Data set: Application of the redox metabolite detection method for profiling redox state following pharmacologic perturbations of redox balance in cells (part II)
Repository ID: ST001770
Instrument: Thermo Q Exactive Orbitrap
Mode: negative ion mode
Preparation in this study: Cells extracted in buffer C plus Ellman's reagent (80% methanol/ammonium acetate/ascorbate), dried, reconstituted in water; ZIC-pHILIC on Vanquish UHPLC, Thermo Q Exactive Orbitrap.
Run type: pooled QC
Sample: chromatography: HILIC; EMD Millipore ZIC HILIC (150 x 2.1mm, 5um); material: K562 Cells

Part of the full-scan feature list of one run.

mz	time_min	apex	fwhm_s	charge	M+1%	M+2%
236.125	8.76	3.8e4	10	-	-	-
369.122	8.76	3.5e4	17	-	-	-
228.064	8.76	3.4e4	15	-	-	-
190.018	8.76	3.3e4	9	-	-	-
152.996	8.76	2.8e4	9	-	-	-
146.025	8.76	2.7e4	26	-	-	-
276.007	8.76	2.4e4	11	-	-	-
297.244	8.76	2.3e4	13	-	-	-
409.147	8.76	2.3e4	6	-	-	-
346.040	8.76	2.2e4	6	-	-	-
377.118	8.76	2.1e4	9	-	-	-
610.160	8.77	2.3e4	11	-	-	-
341.151	8.79	1.2e5	11	1	6	-
305.096	8.79	1.1e5	10	-	-	-
304.079	8.79	1.1e5	11	-	-	-
436.167	8.79	1.0e5	9	-	-	-
140.984	8.79	9.8e4	9	-	-	-
188.021	8.79	9.7e4	15	-	-	-
186.020	8.79	6.9e4	13	-	-	-
257.982	8.79	6.4e4	9	-	-	-
378.086	8.79	6.1e4	18	-	-	-
258.009	8.79	5.9e4	16	-	-	-
270.071	8.79	5.5e4	9	-	-	-
306.986	8.79	5.3e4	4	-	-	-
354.076	8.79	5.1e4	19	-	-	-
353.090	8.79	5.0e4	14	-	-	-
92.022	8.79	4.2e4	35	-	-	-
588.176	8.79	3.8e4	9	-	-	-
253.145	8.79	3.5e4	17	-	-	-
189.077	8.79	3.4e4	11	-	-	-
261.132	8.79	3.1e4	5	-	-	-
401.077	8.79	2.9e4	17	-	-	-
125.900	8.79	2.8e4	15	-	-	-
242.067	8.79	2.8e4	4	-	-	-
258.047	8.79	2.7e4	19	-	-	-
458.148	8.79	2.6e4	6	-	-	-
589.216	8.79	2.6e4	10	-	-	-
321.061	8.79	2.1e4	6	-	-	-
659.160	8.79	2.1e4	11	-	-	-
322.078	8.81	7.3e4	11	-	-	-
397.088	8.81	4.2e4	9	-	-	-
212.066	8.83	2.3e5	15	-	-	-
224.066	8.83	1.9e5	14	-	-	-
283.103	8.83	1.5e5	11	-	-	-
293.036	8.83	1.4e5	10	-	-	-
304.068	8.83	1.2e5	10	1	19	-
506.106	8.83	1.2e5	13	1	26	-
83.014	8.83	1.1e5	15	-	-	-
168.013	8.83	1.1e5	13	-	-	-
357.068	8.83	5.3e4	10	-	-	-
305.084	8.83	5.3e4	7	-	-	-
327.078	8.83	4.6e4	11	-	-	-
136.033	8.83	4.5e4	30	-	-	-
388.170	8.83	4.3e4	11	-	-	-
234.035	8.83	4.0e4	17	-	-	-
414.172	8.83	3.9e4	9	-	-	-
414.160	8.83	3.8e4	6	-	-	-
326.061	8.83	3.6e4	13	-	-	-
199.134	8.83	3.1e4	9	-	-	-
637.164	8.83	3.1e4	6	-	-	-
327.067	8.83	2.9e4	6	-	-	-
361.008	8.83	2.9e4	15	-	-	-
236.106	8.83	2.8e4	13	-	-	-
299.088	8.83	2.7e4	10	-	-	-
463.166	8.83	2.7e4	4	-	-	-
397.117	8.83	2.5e4	6	-	-	-
580.260	8.83	2.5e4	13	-	-	-
351.073	8.83	2.4e4	11	-	-	-
291.984	8.83	2.4e4	11	-	-	-
228.031	8.83	2.3e4	9	-	-	-
436.153	8.83	2.2e4	6	-	-	-
484.111	8.83	2.2e4	15	-	-	-
411.142	8.85	3.1e4	24	-	-	-
394.081	8.85	2.7e4	9	-	-	-
242.052	8.86	1.1e5	23	-	-	-
314.001	8.86	9.5e4	16	-	-	-
95.934	8.86	8.3e4	17	-	-	-
139.979	8.86	7.5e4	11	-	-	-
192.037	8.86	6.6e4	15	-	-	-
212.054	8.86	6.2e4	24	-	-	-
198.050	8.86	6.0e4	17	-	-	-
165.012	8.86	5.3e4	9	-	-	-
297.883	8.86	5.3e4	17	-	-	-
187.061	8.86	4.3e4	35	-	-	-
213.186	8.86	4.2e4	24	-	-	-
255.992	8.86	4.0e4	5	-	-	-
238.109	8.86	4.0e4	5	-	-	-
316.117	8.86	3.9e4	6	-	-	-
284.268	8.86	3.5e4	6	-	-	-
321.095	8.86	3.2e4	9	-	-	-
500.089	8.86	3.1e4	11	-	-	-
221.155	8.86	2.9e4	9	-	-	-
228.205	8.86	2.7e4	15	-	-	-
343.115	8.86	2.5e4	4	-	-	-
317.036	8.86	2.4e4	11	-	-	-
399.132	8.86	2.2e4	6	-	-	-
332.012	8.88	4.7e4	14	-	-	-
295.043	8.90	1.3e5	12	-	-	-
302.959	8.90	9.5e4	10	-	-	-
149.046	8.90	7.6e4	26	-	-	-
139.990	8.90	7.5e4	13	-	-	-
137.987	8.90	7.1e4	28	-	-	-
237.883	8.90	5.9e4	11	-	-	-
137.036	8.90	5.2e4	50	-	-	-
118.041	8.90	4.6e4	33	-	-	-
283.091	8.90	4.2e4	11	-	-	-
355.051	8.90	3.6e4	26	-	-	-
292.192	8.90	3.5e4	11	-	-	-
228.932	8.90	2.9e4	4	-	-	-
317.025	8.90	2.4e4	6	-	-	-
223.134	8.90	2.3e4	13	-	-	-
140.984	8.94	1.9e5	13	-	-	-
88.004	8.94	1.3e5	17	-	-	-
170.997	8.94	1.2e5	35	-	-	-
333.077	8.94	8.6e4	29	-	-	-
349.162	8.94	7.2e4	22	-	-	-
133.087	8.94	7.2e4	39	-	-	-
158.979	8.94	5.2e4	11	-	-	-
169.124	8.94	4.4e4	52	-	-	-
342.899	8.94	4.3e4	12	-	-	-
181.014	8.94	3.7e4	33	-	-	-
473.240	8.94	3.5e4	26	-	-	-
375.024	8.94	3.4e4	11	-	-	-
370.100	8.94	3.3e4	17	-	-	-
194.082	8.94	3.3e4	9	-	-	-
250.046	8.94	3.2e4	9	-	-	-
218.033	8.94	2.9e4	11	-	-	-
334.072	8.94	2.8e4	18	-	-	-
463.094	8.94	2.8e4	17	-	-	-
391.001	8.94	2.8e4	9	-	-	-
280.207	8.94	2.4e4	17	-	-	-
413.040	8.94	2.3e4	11	-	-	-
366.041	8.94	2.2e4	7	-	-	-
472.064	8.94	2.2e4	9	-	-	-
247.171	8.94	2.1e4	4	-	-	-
277.033	8.95	4.3e4	18	-	-	-
396.096	8.95	3.3e4	22	-	-	-
254.016	8.97	2.3e5	32	1	9	-
143.035	8.97	2.3e5	32	-	-	-
359.120	8.97	2.0e5	14	1	15	12
547.169	8.97	1.6e5	15	1	36	-
141.017	8.97	1.5e5	13	-	-	-
153.017	8.97	1.2e5	17	-	-	-
429.152	8.97	1.1e5	15	-	-	-
417.189	8.97	1.0e5	25	1	20	-
283.030	8.97	9.4e4	24	-	-	-
95.014	8.97	8.8e4	30	-	-	-
236.005	8.97	7.8e4	21	-	-	-
141.004	8.97	6.5e4	11	-	-	-
265.148	8.97	5.9e4	13	-	-	-
196.984	8.97	4.7e4	9	-	-	-
135.045	8.97	4.7e4	30	-	-	-
397.018	8.97	4.7e4	12	-	-	-
94.993	8.97	4.4e4	13	-	-	-
546.173	8.97	4.4e4	13	-	-	-
485.204	8.97	4.0e4	21	-	-	-
261.060	8.97	3.9e4	7	-	-	-
140.966	8.97	3.7e4	9	-	-	-
137.025	8.97	3.6e4	13	-	-	-
221.988	8.97	3.5e4	4	-	-	-
200.174	8.97	3.4e4	11	-	-	-
331.092	8.97	2.8e4	17	-	-	-
255.012	8.97	2.7e4	4	-	-	-
466.989	8.97	2.4e4	11	-	-	-
231.087	8.97	2.4e4	7	-	-	-
298.102	8.97	2.3e4	4	-	-	-
327.181	8.97	2.2e4	4	-	-	-
346.056	8.99	2.0e5	13	-	-	-
348.025	8.99	1.1e5	11	-	-	-
119.035	9.01	2.4e5	32	-	-	-
131.035	9.01	1.3e5	35	-	-	-
348.107	9.01	8.1e4	7	-	-	-
181.029	9.01	7.8e4	15	-	-	-
239.881	9.01	6.1e4	11	-	-	-
357.047	9.01	5.8e4	8	-	-	-
378.073	9.01	4.9e4	12	-	-	-
273.008	9.01	4.7e4	8	-	-	-
227.104	9.01	4.2e4	8	-	-	-
235.031	9.01	3.9e4	4	-	-	-
242.104	9.01	3.4e4	6	-	-	-
369.019	9.01	3.4e4	11	-	-	-
303.020	9.01	2.9e4	6	-	-	-
347.108	9.01	2.7e4	4	-	-	-
297.244	9.01	2.5e4	6	-	-	-
250.153	9.01	2.4e4	6	-	-	-
234.158	9.01	2.3e4	17	-	-	-
249.171	9.01	2.3e4	6	-	-	-
559.134	9.01	2.3e4	6	-	-	-
229.014	9.01	2.2e4	4	-	-	-
385.116	9.01	2.2e4	4	-	-	-
364.053	9.01	2.2e4	6	-	-	-
223.077	9.01	2.2e4	24	-	-	-
383.048	9.03	1.3e5	19	-	-	-
308.036	9.03	8.5e4	6	-	-	-
239.065	9.04	1.7e5	6	-	-	-
108.013	9.04	1.6e5	9	-	-	-
288.076	9.04	1.4e5	5	-	-	-
227.065	9.04	1.2e5	5	-	-	-
282.029	9.04	1.0e5	5	-	-	-
249.034	9.04	7.9e4	6	-	-	-
306.985	9.04	6.1e4	5	-	-	-
335.083	9.04	6.0e4	4	-	-	-
499.111	9.04	5.7e4	6	-	-	-
265.021	9.04	4.8e4	6	-	-	-
96.977	9.04	4.8e4	9	-	-	-
242.176	9.04	4.5e4	8	-	-	-
381.032	9.04	4.4e4	9	-	-	-
336.106	9.04	3.8e4	4	-	-	-
562.038	9.04	3.7e4	6	-	-	-
284.268	9.04	3.3e4	9	-	-	-
321.047	9.04	3.3e4	6	-	-	-
533.104	9.04	3.3e4	11	-	-	-
249.047	9.04	3.2e4	4	-	-	-
369.029	9.04	3.2e4	15	-	-	-
322.114	9.04	3.1e4	6	-	-	-
329.097	9.04	2.9e4	6	-	-	-
390.144	9.04	2.8e4	11	-	-	-
297.003	9.04	2.7e4	6	-	-	-
515.088	9.04	2.5e4	6	-	-	-
435.079	9.04	2.4e4	15	-	-	-
394.080	9.04	2.3e4	4	-	-	-
427.127	9.04	2.2e4	9	-	-	-
521.106	9.06	8.8e4	5	1	12	-
243.030	9.06	2.8e4	6	-	-	-
329.079	9.06	2.4e4	6	-	-	-
342.068	9.06	2.3e4	6	-	-	-
292.059	9.08	1.7e5	5	-	-	-
335.095	9.08	1.6e5	5	-	-	-
362.078	9.08	1.1e5	5	-	-	-
276.064	9.08	1.0e5	6	-	-	-
227.053	9.08	8.9e4	6	-	-	-
357.078	9.08	6.5e4	6	-	-	-
223.029	9.08	6.4e4	29	-	-	-
684.088	9.08	6.2e4	11	-	-	-
316.035	9.08	6.0e4	8	-	-	-
337.999	9.08	5.3e4	6	-	-	-
170.028	9.08	5.1e4	9	-	-	-
382.063	9.08	4.5e4	15	-	-	-
341.061	9.08	4.4e4	4	-	-	-
365.058	9.08	4.0e4	6	-	-	-
356.150	9.08	3.3e4	9	-	-	-
484.056	9.08	3.2e4	6	-	-	-
297.070	9.08	3.2e4	4	-	-	-
241.012	9.08	3.1e4	4	-	-	-
464.992	9.08	2.2e4	9	-	-	-
343.065	9.10	7.5e4	6	-	-	-
307.034	9.12	1.6e5	13	-	-	-
541.091	9.12	1.0e5	5	-	-	-
278.999	9.12	8.3e4	9	-	-	-
551.068	9.12	7.9e4	6	-	-	-
685.138	9.12	7.5e4	6	-	-	-
389.034	9.12	4.7e4	6	-	-	-
500.051	9.12	4.6e4	11	-	-	-
269.249	9.12	3.9e4	6	-	-	-
519.096	9.14	7.9e4	6	-	-	-
529.087	9.15	1.7e5	8	-	-	-
264.161	9.15	1.6e5	8	-	-	-
371.084	9.15	1.3e5	10	-	-	-
366.040	9.15	9.5e4	11	-	-	-
393.049	9.15	7.3e4	13	-	-	-
371.067	9.15	6.9e4	6	-	-	-
625.068	9.15	6.9e4	6	-	-	-
468.011	9.15	5.9e4	13	-	-	-
506.097	9.17	2.6e4	24	-	-	-
550.061	9.19	1.9e5	17	-	-	-
234.992	9.19	1.8e5	11	-	-	-
379.069	9.19	1.8e5	6	-	-	-
519.027	9.19	1.6e5	5	-	-	-
375.038	9.19	1.5e5	15	-	-	-
304.061	9.19	1.3e5	6	-	-	-
339.058	9.19	1.1e5	6	-	-	-
695.052	9.21	2.3e4	19	-	-	-
478.069	9.22	2.3e5	11	-	-	-
521.037	9.22	1.4e5	9	-	-	-
535.075	9.22	1.3e5	6	-	-	-
603.085	9.24	5.5e4	17	1	18	-
551.058	9.24	4.6e4	9	1	19	-
515.232	9.24	4.6e4	13	1	29	-
396.007	9.24	3.8e4	13	-	-	-
661.017	9.24	3.4e4	15	1	19	-
616.018	9.24	3.4e4	15	-	-	-
565.001	9.24	3.0e4	11	-	-	-
594.021	9.24	2.9e4	13	-	-	-
502.220	9.24	2.4e4	13	-	-	-
411.984	9.24	2.3e4	13	-	-	-
249.022	9.26	2.4e5	11	-	-	-
514.019	9.26	2.1e5	15	1	7	-
91.774	9.26	1.8e5	9	-	-	-
351.080	9.28	6.5e4	15	-	-	-
645.039	9.28	5.6e4	15	1	37	-
543.015	9.28	3.4e4	11	-	-	-
597.260	9.28	3.3e4	13	1	30	-
463.002	9.28	3.2e4	15	-	-	-
500.037	9.28	2.7e4	11	1	46	-
351.028	9.28	2.6e4	11	-	-	-
386.066	9.28	2.4e4	19	-	-	-
393.014	9.29	2.3e5	12	1	5	-
389.014	9.29	1.8e5	13	-	-	-
487.201	9.29	1.8e5	9	-	-	-
447.024	9.29	1.7e5	13	-	-	-
375.015	9.29	1.6e5	15	1	5	-
235.171	9.29	1.4e5	6	-	-	-
497.034	9.31	2.3e4	17	-	-	-
361.048	9.33	2.4e5	11	-	-	-
227.202	9.33	1.9e5	6	-	-	-
324.018	9.33	1.7e5	6	-	-	-
566.041	9.33	1.3e5	6	-	-	-
587.029	9.33	1.1e5	6	-	-	-
519.092	9.33	9.7e4	6	-	-	-
697.062	9.35	3.6e4	19	1	63	-
128.997	9.37	2.3e5	356	-	-	-
129.092	9.37	2.2e5	356	-	-	-
501.217	9.37	1.6e5	17	-	-	-
339.201	9.37	1.3e5	9	-	-	-
74.993	9.37	1.3e5	9	-	-	-
437.021	9.37	1.1e5	6	-	-	-
273.092	9.37	9.5e4	6	-	-	-
410.986	9.37	8.6e4	4	-	-	-
667.036	9.37	8.5e4	17	-	-	-
371.068	9.37	7.9e4	6	-	-	-
548.050	9.39	3.3e4	22	-	-	-
323.025	9.40	1.4e5	22	-	-	-
161.046	9.40	1.4e5	17	-	-	-
570.047	9.40	1.4e5	7	-	-	-
386.113	9.40	8.7e4	23	-	-	-
374.030	9.40	7.7e4	11	-	-	-
265.148	9.40	6.7e4	6	-	-	-
395.969	9.40	6.6e4	6	-	-	-
369.058	9.40	5.5e4	6	-	-	-
407.045	9.40	5.2e4	6	-	-	-
381.026	9.40	4.9e4	6	-	-	-
395.009	9.44	1.1e5	12	-	-	-
389.004	9.44	1.0e5	8	-	-	-
278.999	9.44	9.6e4	12	-	-	-
223.028	9.44	6.7e4	7	-	-	-
372.020	9.44	5.8e4	7	-	-	-
492.999	9.44	5.4e4	9	-	-	-
234.158	9.44	5.1e4	7	-	-	-
528.079	9.44	4.7e4	7	-	-	-
280.207	9.44	4.6e4	7	-	-	-
277.145	9.44	4.4e4	7	-	-	-
464.991	9.44	4.0e4	9	-	-	-
394.997	9.44	3.9e4	4	-	-	-
173.009	9.47	9.6e4	15	-	-	-
551.068	9.47	9.4e4	14	1	29	-
297.883	9.47	9.3e4	10	-	-	-
236.987	9.47	8.5e4	12	-	-	-
593.038	9.47	7.0e4	7	-	-	-
294.984	9.47	6.1e4	12	-	-	-
416.991	9.47	5.9e4	9	-	-	-
261.073	9.47	4.1e4	7	-	-	-
417.004	9.47	3.7e4	11	-	-	-
336.328	9.47	3.6e4	7	-	-	-
322.012	9.47	3.4e4	7	-	-	-
334.072	9.47	3.2e4	7	-	-	-
324.094	9.47	3.1e4	7	-	-	-
545.050	9.47	3.1e4	9	-	-	-
451.032	9.47	3.0e4	7	-	-	-
306.986	9.47	2.7e4	7	-	-	-
458.903	9.49	4.1e4	9	-	-	-
295.885	9.51	1.4e5	8	-	-	-
182.010	9.51	1.1e5	17	-	-	-
228.997	9.51	9.3e4	13	-	-	-
389.034	9.51	6.9e4	9	-	-	-
363.034	9.51	6.8e4	11	-	-	-
535.027	9.51	6.5e4	14	-	-	-
327.034	9.51	6.5e4	8	-	-	-
276.992	9.51	6.5e4	9	-	-	-
175.003	9.51	6.0e4	9	-	-	-
229.977	9.51	5.5e4	10	-	-	-
239.060	9.51	5.3e4	28	-	-	-
353.042	9.51	4.7e4	9	-	-	-
180.958	9.51	4.2e4	9	-	-	-
406.009	9.51	4.0e4	7	-	-	-
530.091	9.51	4.0e4	13	-	-	-
224.083	9.51	3.8e4	7	-	-	-
345.044	9.51	3.4e4	7	-	-	-
375.025	9.51	3.2e4	11	-	-	-
339.058	9.51	3.2e4	7	-	-	-
235.134	9.51	3.0e4	4	-	-	-
276.980	9.51	2.9e4	9	-	-	-
229.959	9.51	2.4e4	4	-	-	-
564.030	9.51	2.4e4	24	-	-	-
254.998	9.51	2.2e4	7	-	-	-
353.054	9.55	2.3e5	13	-	-	-
122.968	9.55	8.7e4	11	-	-	-
329.061	9.55	5.9e4	7	-	-	-
122.025	9.55	5.8e4	9	-	-	-
220.147	9.55	5.0e4	5	-	-	-
252.964	9.55	4.7e4	9	-	-	-
250.979	9.55	4.4e4	4	-	-	-
225.099	9.55	4.0e4	11	-	-	-
119.035	9.55	3.9e4	9	-	-	-
241.145	9.55	3.6e4	15	-	-	-
348.025	9.55	3.5e4	7	-	-	-
302.037	9.55	3.1e4	7	-	-	-
397.131	9.55	3.0e4	11	-	-	-
432.969	9.55	2.9e4	7	-	-	-
369.019	9.55	2.8e4	7	-	-	-
248.974	9.55	2.8e4	7	-	-	-
